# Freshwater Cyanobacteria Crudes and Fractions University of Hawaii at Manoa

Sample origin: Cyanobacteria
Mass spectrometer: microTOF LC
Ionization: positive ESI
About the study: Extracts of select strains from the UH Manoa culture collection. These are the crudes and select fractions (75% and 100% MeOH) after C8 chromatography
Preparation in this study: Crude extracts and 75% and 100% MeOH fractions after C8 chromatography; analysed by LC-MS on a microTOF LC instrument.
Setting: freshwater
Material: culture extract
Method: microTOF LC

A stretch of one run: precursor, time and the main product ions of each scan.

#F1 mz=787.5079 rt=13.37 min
184.0774; 663
185.0804; 118
195.0059; 201
198.9782; 113
216.9926; 118
265.2565; 118
319.2393; 118
334.2874; 118
401.2200; 118
415.2065; 131
490.2281; 118
563.4589; 131
576.5012; 126
585.0888; 126
613.4838; 999
614.5015; 441
631.9241; 118
653.5142; 122
767.5043; 144
769.4904; 118
784.5355; 205
785.5000; 157

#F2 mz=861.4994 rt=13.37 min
198.9782; 256
243.2058; 166
257.2509; 173
262.0624; 205
303.1377; 199
328.2311; 166
392.2055; 211
399.8549; 173
414.2977; 192
469.2995; 173
533.3666; 173
539.0941; 166
578.4006; 218
711.7433; 224
743.6919; 218
772.3685; 211
782.0717; 179
793.5004; 999
794.5260; 192
795.5071; 199
858.4944; 173
861.5034; 352

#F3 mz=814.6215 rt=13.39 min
184.0769; 550
198.9872; 41
292.1951; 39
313.2707; 105
328.2204; 41
353.2728; 107
358.1122; 41
439.1833; 45
471.2382; 39
481.2915; 48
521.2756; 41
528.0799; 39
579.2844; 156
580.5182; 42
591.4995; 999
592.5013; 219
633.5079; 42
732.7631; 53
794.5284; 45
798.5972; 118
799.6194; 57
814.6206; 147

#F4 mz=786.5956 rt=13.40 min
184.0782; 999
195.0049; 784
251.2439; 225
311.2601; 159
364.2299; 138
373.2143; 179
374.0399; 138
399.7274; 184
454.2728; 143
467.3820; 154
556.2643; 159
571.4766; 195
613.4781; 707
614.4918; 451
617.2360; 154
667.4720; 143
688.0833; 190
739.0923; 271
771.5232; 190
783.5402; 543
784.5302; 200
786.5947; 768

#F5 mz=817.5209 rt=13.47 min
184.0780; 94
241.0732; 23
249.0178; 45
313.2756; 49
353.2733; 127
354.2755; 52
396.2854; 24
482.3282; 30
579.2850; 101
584.5184; 21
591.4990; 999
592.5012; 331
593.5084; 100
624.2080; 22
638.1730; 23
654.1010; 23
798.6082; 21
813.4934; 22
814.6166; 52
815.1624; 26
815.6210; 58
817.5173; 453

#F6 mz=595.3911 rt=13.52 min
197.2107; 180
203.1359; 180
227.1467; 146
255.2917; 153
267.0035; 160
301.1360; 173
305.1782; 160
317.2151; 180
342.2597; 173
354.2504; 140
390.1127; 200
393.2288; 160
425.1369; 153
480.7335; 153
525.2711; 180
551.3887; 160
590.4568; 153
591.4122; 206
592.4449; 286
593.3574; 320
593.8797; 166
595.3875; 999
